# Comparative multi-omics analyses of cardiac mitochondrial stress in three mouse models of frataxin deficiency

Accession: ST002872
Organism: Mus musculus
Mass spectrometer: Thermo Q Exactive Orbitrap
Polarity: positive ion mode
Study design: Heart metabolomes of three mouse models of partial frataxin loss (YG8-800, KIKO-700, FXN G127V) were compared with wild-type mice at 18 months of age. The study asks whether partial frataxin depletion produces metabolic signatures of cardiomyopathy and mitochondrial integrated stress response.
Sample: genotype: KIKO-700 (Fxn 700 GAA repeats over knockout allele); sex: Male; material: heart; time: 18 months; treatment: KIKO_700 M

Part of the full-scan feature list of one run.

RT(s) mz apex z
540 124.076 3.6e5 -
541 261.076 1.8e6 1
541 122.075 4.9e5 -
543 204.072 1.6e6 1
543 122.085 1.3e6 -
543 220.049 1.2e6 1
543 302.053 4.7e5 1
544 162.107 6.7e5 -
544 325.146 3.8e5 1
545 122.081 2.0e8 1
545 123.085 9.3e6 1
545 104.071 5.1e6 1
545 136.062 1.7e6 -
545 81.045 1.2e6 -
545 265.125 7.6e5 -
545 226.054 7.0e5 1
546 333.169 9.4e5 1
546 242.031 5.7e5 1
548 212.095 3.3e6 1
548 251.141 9.9e5 -
548 123.078 7.7e5 -
548 130.159 6.7e5 -
548 195.032 3.9e5 -
549 181.029 6.1e6 -
549 357.214 5.0e6 1
549 146.165 3.9e5 1
551 114.092 8.4e5 -
553 170.093 2.8e6 1
553 126.103 2.3e6 -
553 130.159 7.1e5 -
555 83.060 3.3e6 -
555 247.167 5.6e5 1
557 118.086 2.5e6 1
557 86.097 5.9e5 1
558 175.108 6.5e5 1
563 126.103 4.1e6 1
563 83.060 2.8e6 -
564 176.128 2.4e6 1
566 83.060 2.6e6 -
566 124.087 3.5e5 -
573 106.086 1.2e6 1
573 252.144 3.8e5 -
577 166.054 5.0e5 -
577 171.113 3.7e5 -
579 262.129 5.9e6 -
583 786.166 6.2e5 1
584 154.059 1.2e6 -
585 350.102 4.7e5 1
586 280.092 2.2e6 1
586 123.055 1.9e6 -
588 132.077 4.0e8 -
588 285.128 1.2e6 -
589 416.198 6.2e5 -
589 249.156 3.8e5 -
590 258.110 3.2e7 1
590 241.130 5.1e5 1
590 651.320 5.0e5 1
591 132.071 4.3e6 -
591 229.155 1.9e6 -
591 132.067 1.4e6 -
591 163.116 1.0e6 -
591 160.133 8.0e5 -
591 204.123 5.2e5 -
592 389.180 3.6e6 1
592 253.061 4.2e5 1
592 853.462 3.7e5 -
594 133.074 8.0e6 1
594 81.045 1.3e6 -
594 132.093 4.3e5 -
594 260.115 4.1e5 -
594 132.095 4.0e5 -
594 132.056 3.7e5 -
595 154.059 3.9e6 -
595 656.355 1.5e6 1
595 87.079 4.5e5 -
595 520.250 4.4e5 -
595 271.071 4.0e5 -
596 132.077 8.7e8 1
596 263.146 1.1e8 1
596 136.048 1.1e6 -
596 115.050 5.0e5 -
596 852.961 3.8e5 1
597 525.286 1.1e7 1
597 122.081 5.4e6 -
597 123.055 2.2e6 -
597 787.425 1.2e6 1
597 120.065 6.0e5 -
597 918.495 5.8e5 2
599 133.080 3.7e7 1
599 90.055 8.2e6 -
599 132.082 6.4e6 -
599 132.081 5.3e6 -
599 264.143 2.1e6 -
599 132.068 1.6e6 -
599 394.216 1.1e6 -
599 132.086 1.1e6 -
599 72.055 4.5e5 -
600 132.072 6.2e6 -
600 156.077 4.4e6 -
600 132.085 1.7e6 -
601 132.084 2.9e6 -
602 132.073 4.6e6 -
602 136.062 2.0e6 1
602 114.062 3.6e5 -
605 186.106 2.3e6 1
605 231.099 8.5e5 -
605 132.064 5.7e5 -
605 112.051 4.3e5 -
605 362.169 4.0e5 -
605 74.060 3.6e5 -
606 90.055 2.3e7 1
606 115.070 2.7e6 -
606 123.055 2.2e6 -
606 245.107 7.9e5 1
606 754.374 4.6e5 1
606 678.337 3.8e5 -
606 376.176 3.7e5 -
607 114.066 6.3e7 1
607 81.045 1.2e6 -
607 115.063 6.7e5 -
608 120.066 5.9e6 1
608 361.165 2.8e6 -
609 90.055 2.6e7 1
609 230.096 8.3e6 -
609 131.082 8.3e5 -
609 343.165 4.9e5 -
609 190.130 4.2e5 -
609 232.092 3.9e5 -
611 262.129 3.8e7 1
611 383.147 4.0e5 -
612 156.077 1.7e7 -
613 252.078 7.3e5 -
614 90.055 1.8e7 -
614 247.058 4.0e6 1
614 269.040 1.2e6 -
614 178.059 7.0e5 -
615 204.123 3.9e5 -
617 156.077 2.0e7 1
617 118.086 1.6e6 1
617 81.045 1.1e6 1
617 146.093 5.9e5 1
618 215.070 5.4e5 -
618 235.042 4.0e5 -
618 523.049 3.7e5 -
619 110.027 3.1e6 1
619 124.087 4.1e5 -
619 773.078 4.0e5 -
620 248.113 2.8e7 1
620 167.049 1.2e7 -
622 83.060 4.4e6 -
622 246.022 4.2e5 -
623 126.016 2.7e6 -
623 102.128 4.2e5 -
624 84.044 1.1e6 -
624 148.004 1.0e6 -
626 108.011 2.1e6 -
626 145.044 1.0e6 -
626 114.068 6.9e5 -
626 893.138 5.6e5 1
626 130.044 4.8e5 -
626 80.964 4.3e5 -
627 147.070 2.5e6 -
627 751.096 1.7e6 1
627 876.111 1.4e6 1
627 629.079 4.2e5 1
627 147.065 3.9e5 -
629 167.049 4.6e7 1
629 143.049 2.2e7 -
629 501.067 1.6e7 1
629 626.081 9.4e6 1
629 251.032 7.7e5 -
630 126.022 5.8e8 1
630 147.081 2.3e6 -
630 393.078 1.5e6 -
630 114.091 1.0e6 -
630 130.054 7.8e5 -
630 643.108 6.3e5 1
630 147.086 5.3e5 -
630 252.035 4.4e5 -
630 80.964 3.9e5 -
631 251.037 5.7e7 1
631 127.025 1.3e7 1
631 376.052 1.3e7 1
631 518.093 4.1e6 1
631 127.019 2.4e6 -
631 108.011 2.3e6 -
631 101.071 2.0e6 1
631 772.151 1.5e6 1
631 897.166 1.1e6 1
631 753.092 5.7e5 1
631 398.034 4.7e5 -
631 149.038 4.0e5 -
632 147.077 3.9e8 1
632 130.050 1.2e8 1
632 171.077 1.2e7 1
632 522.121 6.7e6 1
632 131.053 6.2e6 1
632 127.021 4.6e6 -
632 126.018 3.5e6 -
632 148.074 3.0e6 -
632 647.136 3.0e6 1
632 84.044 2.9e6 1
632 272.091 1.6e6 -
632 144.052 6.4e5 -
632 95.060 4.9e5 -
632 768.123 4.2e5 -
633 104.071 2.5e6 -
633 136.062 2.0e6 -
633 397.106 8.2e5 -
633 102.055 5.3e5 -
634 84.045 3.2e6 -
634 147.071 2.8e6 -
634 130.046 6.8e5 -
634 129.066 4.1e5 -
636 158.097 5.2e5 -
638 171.149 1.6e6 -
638 371.316 1.2e6 -
639 104.071 2.7e6 1
639 126.018 1.2e6 -
639 81.045 1.2e6 -
640 293.146 1.1e6 1
642 90.055 1.6e6 -
642 81.045 1.0e6 -
642 76.039 4.6e5 -
643 132.077 1.2e7 -
643 156.077 4.7e6 -
643 133.061 3.8e6 -
643 118.086 1.8e6 -
643 158.154 6.4e5 -
643 169.058 4.7e5 -
643 198.124 4.4e5 1
645 220.118 1.6e6 1
645 309.129 1.1e6 1
645 73.789 4.2e5 -
646 132.077 1.5e7 -
646 76.039 3.7e6 -
646 168.044 6.7e5 -
646 789.132 5.5e5 1
649 664.117 1.5e7 1
649 83.060 3.7e6 -
649 73.789 6.5e5 -
649 194.085 5.7e5 1
650 133.061 7.9e6 1
650 156.077 6.8e6 -
651 332.562 1.9e6 2
651 686.100 5.6e5 1
651 198.089 4.4e5 -
653 212.095 1.5e7 1
653 76.039 5.8e6 1
653 118.061 4.6e6 1
653 83.060 3.5e6 -
653 117.066 7.7e5 1
654 227.114 7.0e6 1
654 123.055 6.0e6 1
655 156.077 7.1e6 -
656 216.063 3.3e6 1
656 118.086 2.2e6 -
656 269.115 3.6e5 2
658 399.145 4.2e6 1
658 426.048 8.0e5 -
659 261.145 1.3e7 1
659 106.050 2.1e6 1
659 559.159 1.7e6 1
659 198.085 4.0e5 -
660 83.060 4.0e6 -
661 159.077 1.0e7 1
661 113.071 6.0e5 -
661 177.101 3.9e5 -
662 200.103 4.0e5 -
664 83.060 3.9e6 -
664 116.071 4.3e5 1
665 260.136 6.6e5 -
666 160.080 6.4e5 -
666 148.080 4.3e5 -
667 348.071 1.2e8 1
667 176.103 3.7e7 1
667 136.062 5.1e6 1
667 695.134 5.0e6 1
667 666.133 4.8e6 1
667 113.071 6.3e5 -
668 184.067 7.1e5 -
668 251.070 4.9e5 1
670 531.137 4.2e6 1
671 184.074 9.6e7 1
671 90.055 8.2e5 -
671 270.064 5.1e5 -
672 288.075 7.3e5 1
673 118.086 1.5e6 -
673 379.129 4.3e5 1
674 367.140 8.6e5 1
676 655.155 1.1e6 1
676 262.051 1.1e6 1
676 491.158 6.8e5 1
677 308.091 7.1e7 1
678 83.060 4.3e6 -
678 245.113 2.5e6 1
678 179.049 6.1e5 1
678 233.059 4.3e5 1
679 615.176 1.5e6 1
681 136.097 4.2e5 -
683 326.108 5.8e5 1
683 637.159 5.3e5 1
684 330.073 7.1e6 1
684 84.044 1.2e6 -
684 346.047 5.5e5 1
687 156.077 2.8e6 1
687 148.051 3.8e5 -
687 270.101 3.7e5 -
688 131.053 1.8e6 1
688 148.069 7.1e5 -
689 198.043 3.7e5 -
690 148.061 2.8e8 1
690 130.050 3.5e7 1
690 171.077 3.8e6 1
690 149.058 1.1e6 -
690 370.053 9.9e5 -
690 131.034 3.5e5 -
691 212.095 7.7e6 1
691 83.060 4.5e6 -
691 102.055 4.5e6 1
691 84.044 3.3e6 1
691 666.133 1.4e6 -
691 295.114 1.0e6 1
691 268.104 9.1e5 -
691 333.061 6.2e5 1
691 317.083 5.4e5 1
691 194.085 4.6e5 1
694 192.024 6.8e5 1
695 274.069 4.2e5 1
695 667.136 3.5e5 1
696 768.124 1.1e6 1
697 231.098 2.2e6 -
697 81.045 1.0e6 -
697 162.076 8.5e5 -
699 489.115 5.0e6 1
700 511.097 8.2e5 1
702 137.071 1.2e6 -
704 134.045 1.9e7 1
704 88.039 1.3e6 1
704 116.034 1.2e6 1
704 157.061 4.4e5 -
704 293.085 4.1e5 -
707 305.030 4.6e5 1
709 178.009 7.0e5 1
710 249.064 8.0e5 1
710 234.077 4.5e5 1
711 137.071 1.5e6 1
711 132.102 4.7e5 -
714 233.150 1.2e6 1
715 171.113 6.7e5 -
716 147.077 3.7e6 -
716 206.152 1.3e6 2
716 310.113 8.5e5 1
718 384.115 4.2e6 1
718 142.027 3.2e6 -
718 140.011 1.5e6 -
718 306.059 3.6e5 -
719 262.104 4.4e5 -
720 367.017 6.5e5 1
720 202.071 4.0e5 1
721 195.003 2.5e6 1
721 242.079 6.0e5 1
721 470.048 3.7e5 -
723 173.021 1.8e7 1
723 142.027 6.5e6 1
723 345.035 3.7e6 1
723 140.011 3.1e6 1
723 98.984 1.5e6 -
723 314.040 1.5e6 1
723 214.048 5.7e5 1
723 283.046 4.4e5 -
724 190.048 1.4e6 1
728 132.077 4.1e6 -
728 560.080 1.4e6 1
731 353.062 3.7e5 -
733 122.081 3.9e6 -
734 132.077 4.3e6 -
735 212.043 9.1e6 1
735 423.079 3.5e5 -
737 305.047 8.6e5 1
737 325.043 4.3e5 1
739 257.090 1.1e6 1
742 428.037 1.7e6 1
743 241.049 1.2e6 1
743 608.090 9.0e5 1
743 245.042 8.0e5 1
749 83.060 2.6e6 -
749 447.068 1.3e6 1
751 371.037 6.5e5 1
751 242.642 4.4e5 2
752 349.055 6.0e6 1
752 204.087 2.8e6 1
752 142.027 1.3e6 -
752 186.076 8.4e5 1
752 138.055 5.6e5 1
753 137.046 2.5e6 1
753 148.061 1.4e6 -
754 191.066 3.8e5 1
756 205.119 1.3e6 1
756 324.059 6.0e5 1
